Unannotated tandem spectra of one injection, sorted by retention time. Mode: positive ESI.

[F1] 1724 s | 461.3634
(85.1114 | 43)
(99.1103 | 44)
(141.1617 | 88)
(148.9884 | 11)
(155.1288 | 63)
(167.1262 | 4)
(289.1714 | 100)
(303.1292 | 91)
(307.1879 | 36)
(321.1591 | 33)
(401.1399 | 7)
(403.2057 | 9)
(443.3310 | 10)
(452.9059 | 5)
(461.3616 | 27)

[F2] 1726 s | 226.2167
(86.1141 | 92)
(100.0771 | 100)
(123.1169 | 17)
(140.1373 | 7)
(141.1152 | 50)
(166.1359 | 69)
(167.1873 | 76)
(180.2226 | 5)
(208.1183 | 32)

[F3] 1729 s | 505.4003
(147.1717 | 2)
(209.1227 | 2)
(243.0276 | 2)
(253.0781 | 2)
(276.9770 | 3)
(283.1788 | 3)
(303.2142 | 3)
(306.9101 | 4)
(309.1062 | 2)
(329.2698 | 3)
(359.1042 | 3)
(367.0370 | 3)
(377.2510 | 2)
(387.1313 | 3)
(389.0330 | 4)
(393.2933 | 4)
(417.2514 | 3)
(420.3694 | 5)
(421.2621 | 7)
(423.0591 | 5)
(429.1321 | 3)
(431.3914 | 3)
(435.3110 | 3)
(437.1812 | 4)
(443.4223 | 7)
(445.3515 | 15)
(447.0687 | 27)
(448.0427 | 3)
(463.4841 | 6)
(469.4636 | 4)
(487.4554 | 36)
(488.3583 | 19)
(489.4295 | 3)
(496.8198 | 38)
(497.4873 | 22)
(505.4073 | 100)

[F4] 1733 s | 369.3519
(121.1095 | 11)
(123.1651 | 11)
(135.1621 | 58)
(147.1562 | 49)
(149.1890 | 41)
(151.1432 | 9)
(161.1553 | 75)
(163.1925 | 22)
(165.1960 | 11)
(175.1979 | 44)
(177.2207 | 10)
(179.2173 | 19)
(189.1935 | 54)
(191.2217 | 9)
(193.2459 | 12)
(201.1743 | 16)
(203.1911 | 57)
(205.2267 | 23)
(215.2133 | 38)
(217.2358 | 24)
(219.2350 | 35)
(229.2091 | 36)
(231.2524 | 9)
(233.2455 | 69)
(243.2345 | 100)
(245.2322 | 18)
(247.2760 | 26)
(257.2648 | 65)
(259.2375 | 58)
(261.2485 | 9)
(271.2404 | 13)
(273.2820 | 45)
(285.2448 | 17)
(287.3093 | 64)
(299.2889 | 14)
(313.2903 | 21)

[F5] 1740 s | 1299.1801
(609.4720 | 6)
(647.2764 | 5)
(674.8335 | 18)
(954.9880 | 5)
(1044.8774 | 6)
(1070.8684 | 5)
(1095.8042 | 5)
(1115.4536 | 7)
(1139.4590 | 6)
(1213.7336 | 11)
(1224.2009 | 8)
(1239.1516 | 11)
(1241.0103 | 5)
(1247.6146 | 5)
(1249.8789 | 7)
(1255.0652 | 10)
(1256.2058 | 5)
(1257.9508 | 6)
(1264.3389 | 14)
(1268.0170 | 22)
(1270.4067 | 12)
(1280.1222 | 100)
(1281.3369 | 29)
(1282.1449 | 9)
(1283.1755 | 14)

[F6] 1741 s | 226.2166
(100.1351 | 55)
(140.1852 | 4)
(141.1339 | 29)
(150.1972 | 10)
(155.1780 | 4)
(166.0852 | 30)
(167.1603 | 35)
(184.1930 | 2)
(208.2553 | 11)
(209.1805 | 7)
(226.2191 | 100)

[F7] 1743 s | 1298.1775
(281.2314 | 9)
(637.7656 | 10)
(673.6934 | 31)
(763.7056 | 20)
(899.8608 | 11)
(918.3883 | 11)
(940.0046 | 10)
(1041.9473 | 9)
(1044.9886 | 17)
(1081.1924 | 19)
(1164.9250 | 12)
(1199.5737 | 11)
(1207.3478 | 14)
(1209.0287 | 9)
(1213.4989 | 14)
(1233.9542 | 10)
(1238.0969 | 30)
(1239.1627 | 22)
(1239.8601 | 11)
(1241.8972 | 9)
(1249.5681 | 12)
(1261.1686 | 28)
(1263.1967 | 10)
(1267.0994 | 9)
(1268.1121 | 15)
(1278.9460 | 100)
(1280.4269 | 48)
(1281.1674 | 11)

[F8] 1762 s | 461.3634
(83.0642 | 8)
(85.1193 | 41)
(99.0732 | 44)
(113.0468 | 7)
(141.1258 | 92)
(149.0260 | 12)
(155.1342 | 67)
(289.1536 | 92)
(303.1043 | 100)
(307.1803 | 41)
(321.1781 | 37)
(401.2686 | 9)
(403.1614 | 13)
(443.1852 | 11)
(452.9661 | 6)

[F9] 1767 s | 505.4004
(253.0751 | 6)
(269.1888 | 6)
(284.9542 | 6)
(295.1293 | 5)
(297.0554 | 7)
(311.3439 | 5)
(319.3398 | 9)
(320.0437 | 6)
(361.0691 | 11)
(379.2808 | 6)
(383.1680 | 6)
(387.1617 | 14)
(389.1655 | 7)
(392.8361 | 9)
(401.0739 | 5)
(417.2251 | 6)
(418.2559 | 5)
(419.8706 | 10)
(421.0191 | 23)
(423.2189 | 16)
(425.0696 | 5)
(429.3526 | 11)
(445.1311 | 24)
(445.9597 | 14)
(447.2233 | 50)
(449.3963 | 4)
(459.3490 | 4)
(461.3607 | 11)
(462.5312 | 6)
(463.2963 | 8)
(464.1110 | 9)
(470.3177 | 7)
(487.3069 | 41)
(488.3696 | 24)
(496.8571 | 100)
(497.4828 | 36)

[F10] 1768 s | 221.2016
(59.0401 | 8)
(81.0596 | 8)
(111.0099 | 5)
(123.1529 | 15)
(149.1416 | 5)
(151.1990 | 7)
(161.0915 | 25)
(162.1747 | 39)
(163.1715 | 22)
(164.2090 | 10)
(165.1556 | 19)
(173.2095 | 16)
(175.1409 | 20)
(177.1846 | 9)
(179.1779 | 12)
(180.1150 | 5)
(203.1781 | 100)
(204.2139 | 38)

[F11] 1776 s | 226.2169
(86.1001 | 66)
(100.0770 | 84)
(123.1433 | 17)
(127.1429 | 6)
(141.0907 | 46)
(150.0751 | 12)
(154.1292 | 4)
(155.1704 | 4)
(166.0665 | 100)
(167.1324 | 72)
(169.2202 | 9)
(184.1480 | 10)
(184.9092 | 5)
(208.1357 | 13)
(209.1828 | 11)

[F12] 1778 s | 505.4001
(219.0435 | 5)
(221.1767 | 5)
(267.0938 | 5)
(277.0152 | 5)
(309.2985 | 5)
(321.1450 | 6)
(377.1575 | 4)
(387.9973 | 5)
(405.3123 | 6)
(406.2631 | 4)
(407.2968 | 5)
(417.2773 | 8)
(418.4518 | 5)
(420.0923 | 12)
(421.0197 | 25)
(423.1765 | 4)
(445.2292 | 18)
(446.3284 | 14)
(447.2569 | 25)
(448.2404 | 11)
(459.4067 | 6)
(461.1687 | 5)
(464.1427 | 5)
(469.4960 | 9)
(482.0347 | 4)
(486.9034 | 7)
(487.5064 | 33)
(488.3382 | 25)
(489.0373 | 5)
(497.0350 | 100)
(500.2327 | 9)

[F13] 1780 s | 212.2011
(72.0965 | 45)
(86.0825 | 100)
(100.1038 | 47)
(127.1630 | 7)
(152.1307 | 28)
(153.1858 | 20)
(170.1632 | 9)
(195.2310 | 10)
(212.2044 | 74)

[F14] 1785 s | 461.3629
(85.0826 | 35)
(99.1022 | 37)
(113.1120 | 6)
(141.1242 | 71)
(149.0411 | 7)
(155.1126 | 54)
(289.1169 | 100)
(303.0943 | 84)
(307.1723 | 35)
(321.1800 | 25)
(401.2970 | 6)
(403.2272 | 11)
(443.3613 | 11)
(452.9388 | 4)

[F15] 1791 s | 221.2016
(58.9605 | 8)
(105.1265 | 6)
(123.1255 | 13)
(125.0561 | 6)
(137.1169 | 9)
(147.0942 | 8)
(161.0284 | 35)
(162.0345 | 55)
(165.1509 | 9)
(173.1297 | 17)
(175.0777 | 24)
(177.0452 | 11)
(179.1264 | 24)
(180.1968 | 7)
(193.2344 | 21)
(203.0911 | 100)
(204.0937 | 58)
(206.1417 | 6)

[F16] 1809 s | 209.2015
(100.1313 | 15)
(124.1372 | 20)
(138.1756 | 6)
(139.1264 | 54)
(149.0539 | 71)
(151.1712 | 10)
(152.1326 | 64)
(167.1656 | 45)
(168.1247 | 5)
(182.1955 | 100)
(191.0759 | 96)
(192.1985 | 51)
(206.1674 | 9)

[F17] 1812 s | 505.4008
(153.0918 | 4)
(191.1439 | 4)
(253.0550 | 10)
(293.1331 | 5)
(329.1881 | 6)
(332.3986 | 4)
(343.3125 | 7)
(345.1458 | 8)
(356.2224 | 6)
(371.1450 | 6)
(385.1335 | 5)
(387.1431 | 12)
(389.1538 | 8)
(399.1583 | 4)
(405.2076 | 11)
(411.0753 | 6)
(420.4762 | 19)
(421.1213 | 6)
(423.3087 | 4)
(445.0986 | 45)
(446.0752 | 15)
(447.1271 | 46)
(448.0255 | 11)
(461.4354 | 5)
(463.1821 | 6)
(469.1276 | 12)
(470.1410 | 7)
(487.3082 | 54)
(488.3452 | 29)
(489.1078 | 7)
(497.0943 | 100)

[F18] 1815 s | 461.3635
(85.0940 | 41)
(99.1094 | 44)
(113.1333 | 9)
(141.1246 | 87)
(149.0433 | 11)
(155.1344 | 73)
(288.3367 | 9)
(289.1580 | 100)
(303.1366 | 90)
(307.2095 | 40)
(321.2040 | 29)
(401.2420 | 10)
(403.1769 | 12)
(443.3357 | 9)
(444.2831 | 4)
(452.8401 | 5)
(461.3675 | 33)

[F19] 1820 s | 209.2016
(139.1795 | 61)
(149.0280 | 83)
(153.1784 | 16)
(167.0343 | 37)
(181.1727 | 4)
(182.1842 | 96)
(191.0302 | 100)
(192.2475 | 53)

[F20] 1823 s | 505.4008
(202.9450 | 4)
(311.1560 | 5)
(327.1593 | 4)
(333.1528 | 4)
(365.1914 | 6)
(369.3688 | 5)
(387.1843 | 7)
(388.0050 | 4)
(401.2041 | 6)
(404.3355 | 4)
(405.1693 | 5)
(407.2076 | 8)
(419.8738 | 7)
(421.0354 | 12)
(422.9881 | 7)
(427.3261 | 7)
(428.3472 | 6)
(431.1256 | 8)
(443.2839 | 5)
(445.0617 | 28)
(446.1373 | 12)
(447.2100 | 36)
(448.2719 | 4)
(460.5267 | 4)
(464.1516 | 5)
(469.5055 | 6)
(470.5559 | 6)
(487.3170 | 50)
(488.4023 | 37)
(489.3726 | 5)
(496.8188 | 100)
(497.4373 | 32)

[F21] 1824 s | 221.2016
(120.9610 | 4)
(133.1286 | 12)
(135.1599 | 7)
(136.1518 | 4)
(150.0507 | 5)
(161.0840 | 26)
(161.9917 | 29)
(163.1922 | 16)
(165.0357 | 10)
(173.1686 | 7)
(175.2094 | 16)
(179.1614 | 9)
(182.9372 | 4)
(193.0993 | 12)
(203.1853 | 100)
(204.1845 | 35)

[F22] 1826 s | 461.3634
(83.1078 | 9)
(85.1093 | 39)
(99.0892 | 44)
(141.0907 | 79)
(149.0937 | 11)
(155.1366 | 64)
(289.1279 | 100)
(303.1071 | 90)
(307.1800 | 39)
(321.1874 | 30)
(401.2273 | 9)
(403.2196 | 11)
(443.2615 | 8)
(444.3319 | 4)
(452.8090 | 7)
(461.3566 | 33)

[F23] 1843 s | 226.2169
(100.1307 | 80)
(126.1673 | 5)
(140.0402 | 7)
(150.1479 | 14)
(165.1539 | 5)
(166.1370 | 100)
(167.1692 | 52)
(168.1920 | 25)
(208.1899 | 17)

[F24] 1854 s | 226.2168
(86.1031 | 75)
(100.1246 | 100)
(123.1129 | 23)
(124.0489 | 5)
(136.1668 | 6)
(141.1039 | 53)
(166.0538 | 97)
(167.1288 | 50)
(168.1215 | 18)
(169.1667 | 7)
(184.2273 | 6)
(208.1914 | 22)
(209.2395 | 9)

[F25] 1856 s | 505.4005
(209.0963 | 4)
(226.9455 | 4)
(269.1084 | 5)
(329.3050 | 6)
(354.9318 | 6)
(357.1819 | 4)
(371.2996 | 5)
(385.1584 | 5)
(387.2895 | 6)
(417.4124 | 4)
(419.3391 | 4)
(420.2163 | 13)
(421.1756 | 12)
(423.1366 | 4)
(429.3660 | 4)
(443.4437 | 4)
(445.2183 | 26)
(446.3051 | 11)
(447.2314 | 25)
(470.3645 | 6)
(473.4431 | 6)
(487.2084 | 29)
(488.3222 | 25)
(497.0475 | 100)

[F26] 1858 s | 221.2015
(58.9616 | 13)
(113.0254 | 5)
(133.1307 | 14)
(136.1647 | 9)
(137.0359 | 11)
(150.1750 | 7)
(161.1205 | 35)
(162.0550 | 26)
(162.9920 | 12)
(173.1529 | 10)
(175.1974 | 29)
(193.0273 | 11)
(203.1432 | 100)
(204.1149 | 68)
(205.2334 | 5)
(206.9791 | 5)

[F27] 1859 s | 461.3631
(83.0648 | 9)
(85.0767 | 43)
(99.0715 | 46)
(113.0865 | 8)
(141.1423 | 92)
(148.9647 | 13)
(155.1063 | 69)
(289.0409 | 100)
(303.0816 | 100)
(307.1872 | 40)
(321.1594 | 34)
(401.1647 | 8)
(403.0561 | 14)
(443.2992 | 12)
(444.2516 | 4)
(452.8742 | 6)

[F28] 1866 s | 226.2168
(86.1226 | 64)
(100.1135 | 68)
(123.1525 | 11)
(127.0886 | 4)
(140.1262 | 5)
(141.1282 | 39)
(166.0853 | 100)
(184.1863 | 8)
(208.1518 | 17)

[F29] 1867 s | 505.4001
(133.0910 | 8)
(219.2412 | 4)
(253.1534 | 6)
(285.1462 | 4)
(319.1951 | 6)
(347.3623 | 7)
(356.9878 | 5)
(359.1419 | 5)
(361.3642 | 5)
(363.2780 | 5)
(364.9884 | 5)
(371.2817 | 11)
(387.3323 | 6)
(391.2921 | 5)
(401.3705 | 5)
(404.1482 | 4)
(417.3674 | 6)
(420.0967 | 17)
(421.0872 | 16)
(423.2466 | 9)
(425.1513 | 6)
(429.3315 | 7)
(431.1982 | 7)
(445.2005 | 31)
(446.2807 | 15)
(447.2457 | 34)
(448.2711 | 11)
(449.1924 | 5)
(462.1913 | 6)
(463.2534 | 8)
(469.3057 | 20)
(470.3587 | 10)
(487.3872 | 50)
(488.3476 | 31)
(496.8739 | 100)
(497.5828 | 16)

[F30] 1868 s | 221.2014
(113.1027 | 9)
(121.1013 | 9)
(122.1107 | 6)
(123.0788 | 11)
(133.1268 | 9)
(137.0760 | 6)
(160.9945 | 47)
(162.0119 | 50)
(163.1253 | 10)
(165.0349 | 11)
(173.1944 | 11)
(175.1187 | 29)
(177.1353 | 19)
(179.0790 | 12)
(180.0487 | 8)
(189.0684 | 5)
(193.2235 | 10)
(203.2062 | 100)
(204.1195 | 55)

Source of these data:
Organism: Homo sapiens
Instrument: LTQ Velos ETD
Study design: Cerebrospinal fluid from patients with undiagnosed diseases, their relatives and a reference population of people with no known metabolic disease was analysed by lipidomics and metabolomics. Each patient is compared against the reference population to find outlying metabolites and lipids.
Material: cerebrospinal fluid
Method: LC-MS/MS lipidomics, positive mode
Clinical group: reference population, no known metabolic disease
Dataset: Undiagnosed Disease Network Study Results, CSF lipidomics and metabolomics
